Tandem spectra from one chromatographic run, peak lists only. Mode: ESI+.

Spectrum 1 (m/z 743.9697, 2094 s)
strong (>30%): 184.0320
medium (5-30%): 385.7041 412.9451 413.8160 428.6940 497.7501 498.1100 512.9980 539.9940 621.8820

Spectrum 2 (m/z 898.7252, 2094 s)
strong (>30%): 184.0860
medium (5-30%): 185.0141
weak (<5%): 125.0320 146.8401 186.0680 575.6221 601.5660 604.3660 627.6500 841.4570

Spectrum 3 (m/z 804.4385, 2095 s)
strong (>30%): 184.0701 427.2980 621.4930 745.5720
medium (5-30%): 86.0230 146.8730 223.0610 298.9980 355.1490 599.5170

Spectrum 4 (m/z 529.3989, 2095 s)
strong (>30%): 104.0200 184.0611 185.0640
medium (5-30%): 86.0650 102.1380 105.0611 125.0310 369.2581 474.2730 512.4000

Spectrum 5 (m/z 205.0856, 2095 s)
strong (>30%): 122.1510 133.0010 136.0731 149.0550 149.9670 160.1680 178.1160 188.2170
medium (5-30%): 86.9410 125.0840

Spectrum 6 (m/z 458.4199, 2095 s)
strong (>30%): 127.0650 181.1070 203.0270
medium (5-30%): 70.9921 88.0220 109.0531 121.0750 153.0220 199.1440 405.1970

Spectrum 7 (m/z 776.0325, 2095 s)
strong (>30%): 386.7501 429.0470 443.8600 485.8101 512.8990 516.8290 545.1140 580.8981 593.8651 717.9850

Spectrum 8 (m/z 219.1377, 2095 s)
strong (>30%): 100.0601 111.0200 112.0720 155.9180 174.0360
medium (5-30%): 54.9191 83.0040 84.0660 101.0740 130.0490

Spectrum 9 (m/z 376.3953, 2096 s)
strong (>30%): 81.0620 109.0451 123.1220 133.0640 135.0760 147.1500 148.9500 161.0811 257.1250 341.2180

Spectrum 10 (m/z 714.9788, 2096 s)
strong (>30%): 383.7860 425.7541 467.7770 509.9360 513.7890 604.9550
medium (5-30%): 398.6620 440.7190 577.7780 578.1030

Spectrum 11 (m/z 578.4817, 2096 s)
strong (>30%): 283.1311 307.0780 531.3110 561.4500
medium (5-30%): 71.0890 123.0290 215.9721 267.0670 270.9711 531.6450

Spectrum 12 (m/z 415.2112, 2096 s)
strong (>30%): 119.0611 120.0591
medium (5-30%): 345.8040
weak (<5%): 73.0840 74.0620 91.0091 111.0320 177.1650 202.0191 216.1710

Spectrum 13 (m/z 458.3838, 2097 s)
strong (>30%): 127.1311 203.0530 308.1540
medium (5-30%): 88.0861 89.0430 121.1350 180.9540 185.0681 199.0790 315.1580

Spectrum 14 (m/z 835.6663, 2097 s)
strong (>30%): 184.0051 652.6871
medium (5-30%): 86.0500 185.1540 776.6640
weak (<5%): 147.0110 184.8310 651.5340

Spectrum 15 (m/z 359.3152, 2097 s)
strong (>30%): 98.9270 100.0440
medium (5-30%): 56.9390 71.0571 83.0900 95.1090 97.1081 123.1350 270.1970 341.2500

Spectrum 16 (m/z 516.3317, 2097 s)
strong (>30%): 119.0240 135.1131 327.2420 355.3210 460.2210
medium (5-30%): 85.0741 88.0670 202.9800 281.2210 415.2301

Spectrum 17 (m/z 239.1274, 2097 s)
strong (>30%): 56.9810 72.9860 89.0510 91.0281 105.0591 123.1310 221.1570
medium (5-30%): 83.0181 84.9740 95.0280

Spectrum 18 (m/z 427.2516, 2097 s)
strong (>30%): 203.0750
medium (5-30%): 57.0371 71.0370 121.1441 139.1261 185.0961
weak (<5%): 81.0920 97.0950 149.0741 167.1470

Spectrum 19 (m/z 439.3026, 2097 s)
strong (>30%): 327.0300 383.1920
medium (5-30%): 56.9511 379.1590
weak (<5%): 80.9530 85.0741 109.0330 127.0901

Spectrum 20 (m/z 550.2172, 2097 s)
strong (>30%): 356.7650 384.7331 426.8540 468.8250
medium (5-30%): 227.0470 239.0260 240.0140 241.0240 497.2680 510.8640

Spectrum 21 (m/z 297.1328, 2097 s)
strong (>30%): 56.9721 81.1151 225.0650 226.9620
medium (5-30%): 68.9850 72.9250 83.0990 90.9981 97.0950 282.9480

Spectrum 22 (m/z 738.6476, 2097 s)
strong (>30%): 184.0520
medium (5-30%): 185.0171 186.0010 313.2671 535.7210 599.5860 627.5901 681.5520
weak (<5%): 493.7321 618.1760

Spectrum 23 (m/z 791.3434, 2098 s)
strong (>30%): 184.0950 315.3820
medium (5-30%): 86.1160 314.3660 651.6320 775.4241
weak (<5%): 146.9050 733.5560 775.0110

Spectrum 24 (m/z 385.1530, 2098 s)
strong (>30%): 149.0290 220.9240 222.9861 225.0921 227.1410 239.0450 241.0170 298.1030 300.9441 358.7330

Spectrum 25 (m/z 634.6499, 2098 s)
strong (>30%): 266.3200 267.2971 427.7540 469.8380 511.8460 553.9730 617.6860
medium (5-30%): 369.2600 385.7080 527.0030

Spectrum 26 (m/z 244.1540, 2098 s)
strong (>30%): 55.0640 83.0770
medium (5-30%): 72.9361 112.0740 159.9211 188.0690 216.0251
weak (<5%): 56.9690 114.0250 169.9641

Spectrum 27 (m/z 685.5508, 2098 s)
strong (>30%): 440.4760 524.5211 570.5710
medium (5-30%): 184.1041 411.2900 412.4240 430.1080 439.4990 468.4750 523.4470

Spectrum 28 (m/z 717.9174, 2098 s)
strong (>30%): 184.1360 427.7490 428.9310 443.8390 470.9280 485.7930 512.8980 523.8821 580.8790 607.9110

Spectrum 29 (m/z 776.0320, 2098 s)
strong (>30%): 428.8190 429.7991 471.8180 486.8200 513.9011 516.8840 544.5490 545.9901 566.9211 609.1510

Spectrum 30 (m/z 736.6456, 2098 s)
strong (>30%): 183.9850 465.4290 495.3260 551.3240 607.3620
medium (5-30%): 184.9960 437.3280 493.4330 547.5900 736.6520

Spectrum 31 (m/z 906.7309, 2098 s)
strong (>30%): 184.1200
medium (5-30%): 305.9250 577.4960
weak (<5%): 86.0171 185.0220 511.3421 525.5671 592.7300 599.4120 762.5790

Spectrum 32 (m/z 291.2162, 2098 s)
strong (>30%): 56.8921 105.0301 121.0311 123.0281 197.0650
medium (5-30%): 81.0450 85.0720 95.0550 203.2340 273.0750

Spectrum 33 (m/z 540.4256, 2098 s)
strong (>30%): 340.3470
medium (5-30%): 81.0191 102.0770 123.0530 133.0740 143.1000 177.0961 283.2390 301.0840 486.3820

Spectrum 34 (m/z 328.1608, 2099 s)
strong (>30%): 98.9751 221.1080 224.9821 239.0401
medium (5-30%): 56.9730 72.9630 83.0770 109.0921 123.0200 175.0110

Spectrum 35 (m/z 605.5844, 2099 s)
strong (>30%): 299.2950 346.3091 570.6160
medium (5-30%): 71.0661 81.1070 95.0220 97.0561 264.2500 265.2300
weak (<5%): 272.1710

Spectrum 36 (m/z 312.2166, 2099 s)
strong (>30%): 56.9771 221.0680 221.9821 240.0400 249.1490 267.1251
medium (5-30%): 165.1001 225.0230 226.0160 277.2320

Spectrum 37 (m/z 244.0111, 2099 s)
strong (>30%): 54.9621 72.9450 83.1131
medium (5-30%): 121.0770 141.0540 153.0021 159.9020 188.0230 197.9660 216.0550

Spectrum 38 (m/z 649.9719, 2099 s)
strong (>30%): 282.2600 283.3100 381.8670 423.8181 465.7841 550.0071 631.7700
medium (5-30%): 262.2840 508.0730 523.0330

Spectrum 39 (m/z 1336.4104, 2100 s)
strong (>30%): 149.0760 355.0220 359.2251 360.1351 673.5090
medium (5-30%): 225.9910 295.1140 578.6340 677.9120 1249.5681

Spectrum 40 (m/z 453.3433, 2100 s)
strong (>30%): 209.2180 435.3430
medium (5-30%): 71.0550 95.0561 209.9640 226.0621 285.0861 336.1600 340.7921 417.1100

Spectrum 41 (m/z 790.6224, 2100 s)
strong (>30%): 184.0741
medium (5-30%): 86.0421 185.0071 186.0800 731.5480
weak (<5%): 607.4790

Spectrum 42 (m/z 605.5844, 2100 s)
strong (>30%): 299.2460 300.2820 346.3140 347.2630 571.5770
medium (5-30%): 95.0751 265.2490 340.3840 347.7141 588.6910

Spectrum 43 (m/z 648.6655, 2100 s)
strong (>30%): 264.2770 282.2690 630.7241
medium (5-30%): 262.2630 280.2561 300.3531 366.3841
weak (<5%): 97.0800 252.1530 631.5010

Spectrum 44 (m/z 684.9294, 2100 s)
strong (>30%): 239.0780 355.0230 358.9830 360.0481 411.2690 439.3600 467.4500 523.4351
medium (5-30%): 428.9940 430.1140

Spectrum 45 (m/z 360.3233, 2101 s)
strong (>30%): 81.0980 95.0881 98.9131 128.9810 185.0510 301.1671 343.3911
medium (5-30%): 57.0111 143.0200 162.9870

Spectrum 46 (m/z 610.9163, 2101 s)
strong (>30%): 355.0540 356.1030
medium (5-30%): 284.8970 313.3800 372.6871 426.8321 468.8201 510.9810 542.9220 575.5101

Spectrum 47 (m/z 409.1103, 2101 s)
strong (>30%): 228.8540 229.1630 270.9980
medium (5-30%): 56.9310 95.1031 109.0240 121.0360 123.0950 349.1990 352.4131

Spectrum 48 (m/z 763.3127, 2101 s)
strong (>30%): 184.0800
medium (5-30%): 184.9940 186.0000 187.0530 286.2971 746.2920
weak (<5%): 86.0351 639.6780 703.7500 745.5890

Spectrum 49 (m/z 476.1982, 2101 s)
strong (>30%): 142.1160 226.9950 298.1230 372.0500
medium (5-30%): 148.9571 223.0640 224.9201 227.9840 296.1420 300.9450

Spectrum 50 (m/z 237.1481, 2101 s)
strong (>30%): 56.9511 58.9650 95.1190 107.0540 109.1341 121.0780 148.8920 161.1070 219.0811 220.0291

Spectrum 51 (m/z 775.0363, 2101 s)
strong (>30%): 314.3540 315.2961
medium (5-30%): 184.0250 383.7390 467.8670 509.8300 510.1780 513.7690 577.9680 714.9971

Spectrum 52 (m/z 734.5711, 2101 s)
strong (>30%): 184.0520
medium (5-30%): 185.0110
weak (<5%): 86.0920

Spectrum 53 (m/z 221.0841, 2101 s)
strong (>30%): 148.9890
medium (5-30%): 56.9250 73.0351 74.9710 91.0370 92.9420 177.0610 208.9780
weak (<5%): 44.9640 181.1390

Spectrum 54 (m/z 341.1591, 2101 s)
strong (>30%): 72.9710 91.0520 99.0640 324.9530
medium (5-30%): 54.9310 56.9541 71.0881 85.0560 95.0221 109.1150

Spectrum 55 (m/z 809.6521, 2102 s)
strong (>30%): 184.0880
medium (5-30%): 86.0831 146.9910 185.0201 626.6000 750.5781
weak (<5%): 604.5630

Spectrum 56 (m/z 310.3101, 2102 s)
strong (>30%): 57.0101 58.9641 97.1150 101.0490 310.3090
medium (5-30%): 68.9780 83.0790 111.1031 123.1220 293.1440

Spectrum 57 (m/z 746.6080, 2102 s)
strong (>30%): 184.0201
medium (5-30%): 185.0150 287.3070 623.4480
weak (<5%): 146.8460 286.2681 601.5220 606.6110

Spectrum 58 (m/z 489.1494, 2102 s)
strong (>30%): 104.9830 122.9330 377.1440 411.1230
medium (5-30%): 74.0311 134.9721 393.1320 418.9601 429.3470 471.2630

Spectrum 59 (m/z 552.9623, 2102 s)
strong (>30%): 384.7620 426.8540 468.8890
medium (5-30%): 356.7280 510.9430
weak (<5%): 223.0540 239.1630 240.1290 372.0830 398.8061

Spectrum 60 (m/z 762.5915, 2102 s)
strong (>30%): 184.0450
medium (5-30%): 185.0220 186.0340
weak (<5%): 86.0741

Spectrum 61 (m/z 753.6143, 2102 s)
strong (>30%): 184.0810
medium (5-30%): 185.0271 186.0410 570.6021
weak (<5%): 86.0511

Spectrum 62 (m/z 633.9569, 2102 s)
strong (>30%): 264.2780 265.2440
medium (5-30%): 252.2460 253.2780 282.2371 283.3411 383.9030 425.7570 509.9630 552.0780

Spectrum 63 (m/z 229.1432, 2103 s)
strong (>30%): 100.1230
medium (5-30%): 54.9981 69.0620 88.0600 108.0080 114.0281 115.0870
weak (<5%): 56.9870 142.0580 150.9410

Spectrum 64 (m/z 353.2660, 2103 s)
strong (>30%): 56.9240 71.0621 80.9600 83.1160 97.0710 98.9710 111.0280 121.1151 176.9910 335.0781

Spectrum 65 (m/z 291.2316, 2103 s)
strong (>30%): 56.9291 104.9690 121.0300 123.0310 197.0520 273.1160
medium (5-30%): 85.0290 149.1910 213.0600 249.0750

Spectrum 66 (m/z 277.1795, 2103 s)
strong (>30%): 56.9780 59.9651 178.0700 218.2120 222.0451 236.1110
medium (5-30%): 157.9160 160.1760 220.8541 250.0760

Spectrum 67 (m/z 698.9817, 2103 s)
strong (>30%): 221.1070 224.8911 239.0690 240.0291 294.9450 296.0620 299.0440 300.0890 369.9780 556.9300

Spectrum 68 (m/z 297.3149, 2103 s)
strong (>30%): 56.9621 69.0110 224.9720 227.0721
medium (5-30%): 54.9610 72.9881 81.0700 91.0630 97.0181 282.9930

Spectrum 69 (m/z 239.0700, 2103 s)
strong (>30%): 57.0170 73.0810 89.0050 91.0301 104.9721 123.0900 221.1150
medium (5-30%): 81.0480 94.9890 133.0860

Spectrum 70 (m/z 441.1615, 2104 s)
strong (>30%): 99.0590 352.1451
medium (5-30%): 83.0141 109.0670 153.0161 159.1071 181.0390 356.7510 381.3200 385.2840

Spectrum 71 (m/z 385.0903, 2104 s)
strong (>30%): 221.0361 225.0910 239.0700 356.7680
medium (5-30%): 72.9690 149.0750 167.0051 227.0170 295.0900 298.9850

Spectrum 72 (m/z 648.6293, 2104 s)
strong (>30%): 264.2770 282.3361 630.7070
medium (5-30%): 252.2390 262.2631 366.2301
weak (<5%): 83.0940 280.3010 281.9650 631.3881

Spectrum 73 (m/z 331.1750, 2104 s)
strong (>30%): 98.9861
medium (5-30%): 69.0020 81.0830 91.0361 95.1101 108.0680 117.0810 148.9380 271.0140 313.2760

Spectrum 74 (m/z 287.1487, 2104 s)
strong (>30%): 54.8970 56.9820 69.0010 99.0000 111.1210 227.1131 269.1230
medium (5-30%): 82.9970 124.9391 149.0691

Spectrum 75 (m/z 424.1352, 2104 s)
strong (>30%): 99.0201
medium (5-30%): 84.0370 85.0270 89.0330 101.0160 351.9601 353.9761 381.8540 406.3811 407.2270

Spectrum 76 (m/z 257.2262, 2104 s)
strong (>30%): 56.9560 71.0150 107.9860 201.1201
medium (5-30%): 54.9660 69.0350 95.0301 132.9921 183.1810 187.1861

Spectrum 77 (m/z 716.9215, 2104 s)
strong (>30%): 384.8650 399.7860 427.7401 469.7130 470.0790 511.9070 515.7141 543.8860 579.8420 607.0290

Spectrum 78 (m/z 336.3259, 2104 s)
strong (>30%): 56.9880 80.9751 95.0710 97.0400 123.0431 133.1200 148.9660 151.0240 300.9901 319.1981

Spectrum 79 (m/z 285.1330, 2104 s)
strong (>30%): 56.9641 142.9861 268.9450 285.1341
medium (5-30%): 54.9761 71.0321 95.0620 99.0210 141.9580 144.0130

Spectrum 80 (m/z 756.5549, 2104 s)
strong (>30%): 184.0540 185.0950
medium (5-30%): 186.0800 570.6090
weak (<5%): 86.0360

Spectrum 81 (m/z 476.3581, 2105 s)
strong (>30%): 149.0560 166.9431 221.0921 225.0300 239.1071 295.0911 298.9590 369.0780 381.3690
medium (5-30%): 313.0651

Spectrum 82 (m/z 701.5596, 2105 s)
strong (>30%): 184.0990
medium (5-30%): 86.0690 97.0140 105.0350 106.9500 185.0951 228.8851 370.9901
weak (<5%): 226.2280 227.0360

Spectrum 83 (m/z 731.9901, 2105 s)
strong (>30%): 184.1150
medium (5-30%): 186.1880 384.9970 426.6610 468.8841 483.9570 510.8711 514.8010 542.8740 606.1501

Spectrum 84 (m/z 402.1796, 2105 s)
strong (>30%): 99.0510 99.9990 221.1030 222.0570 225.0051 226.0090 239.0920 240.1911 296.0391
medium (5-30%): 300.0811

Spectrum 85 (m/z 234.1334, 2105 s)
strong (>30%): 110.9241 154.9250 173.0051 217.0710
medium (5-30%): 56.9580 70.9560 83.0680 100.9920 129.0651 199.0671

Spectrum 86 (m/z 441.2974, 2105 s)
strong (>30%): 98.9970
medium (5-30%): 109.0901 153.1100 158.9191 180.9900 265.1570 351.9250 352.2811 381.2100 385.1421

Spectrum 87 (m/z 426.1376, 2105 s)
strong (>30%): 355.7640
medium (5-30%): 87.0090 100.9960 154.9091 229.0881 270.9680 357.8250 383.9360
weak (<5%): 349.0551 409.2330

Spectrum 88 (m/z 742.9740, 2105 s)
strong (>30%): 183.9870 537.8641 619.9290
medium (5-30%): 427.1650 453.9780 468.7750 495.8330 510.6820 511.0140 524.9050

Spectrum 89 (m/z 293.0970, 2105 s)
strong (>30%): 101.0601 122.9940 148.9460
medium (5-30%): 56.9260 58.9250 70.9680 121.0351 197.0240 237.2780 275.2350

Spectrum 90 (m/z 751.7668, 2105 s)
strong (>30%): 264.3040 632.6981
medium (5-30%): 102.1080 184.0051 252.1990 282.2161 614.7520 627.5610 639.5750 695.5540

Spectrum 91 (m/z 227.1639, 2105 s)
strong (>30%): 54.9470 83.0500
medium (5-30%): 56.9960 69.0590 73.0101 95.0610 100.0650 121.0580 209.0920
weak (<5%): 107.0980

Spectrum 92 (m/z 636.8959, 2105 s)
strong (>30%): 339.3411 603.6850 620.6561
medium (5-30%): 265.1800 266.2541 284.1300 354.3700 402.8580 444.7160 498.9290

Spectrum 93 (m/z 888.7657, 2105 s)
strong (>30%): 95.0690 184.0740 575.6260 589.5180 591.5280 601.4890 615.4750 672.7891
medium (5-30%): 83.0191 591.9070

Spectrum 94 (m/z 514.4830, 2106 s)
strong (>30%): 88.0680 356.7760 384.8900
medium (5-30%): 70.9690 99.9520 183.9701 398.7411 402.0500 426.7161 458.5360

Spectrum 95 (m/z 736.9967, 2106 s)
strong (>30%): 81.0660 426.8490 439.3530 468.7840 510.8591 519.4720 553.0140 658.9001
medium (5-30%): 465.2860 525.7701

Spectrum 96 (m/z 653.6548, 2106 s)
strong (>30%): 264.3150 265.2380 266.2690 635.6871
medium (5-30%): 267.2801 283.2170 284.2831 469.9261 511.9490 553.9360

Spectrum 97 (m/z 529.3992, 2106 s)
strong (>30%): 104.0950 184.0571
medium (5-30%): 102.1220 511.3030
weak (<5%): 86.0270 511.7220

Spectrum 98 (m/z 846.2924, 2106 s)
strong (>30%): 167.0010 221.0470 225.0010 239.0220 295.1150 299.0771
medium (5-30%): 72.9530 149.0090 184.0950 369.2090

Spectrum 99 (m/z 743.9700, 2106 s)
strong (>30%): 183.9921 412.7761 454.8000 469.7900 496.8190 511.8030 538.9421 620.9091
medium (5-30%): 427.6980 525.9270

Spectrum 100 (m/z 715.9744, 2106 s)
strong (>30%): 356.7890 426.8231 441.8730 468.7460 483.9301 510.9490 514.8740 543.0150 579.0101 606.0400

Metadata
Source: Homo sapiens
Mass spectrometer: Orbitrap Eclipse
Preparation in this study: NIST SRM 1950 plasma lipid extract, capillary nanoLC, nanoelectrospray, Orbitrap Eclipse; data-dependent MS/MS acquired in Orbitrap or linear ion trap.
This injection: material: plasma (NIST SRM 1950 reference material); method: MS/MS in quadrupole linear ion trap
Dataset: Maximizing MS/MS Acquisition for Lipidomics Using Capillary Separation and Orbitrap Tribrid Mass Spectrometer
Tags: lipidomics, nanoLC, tribrid instrument
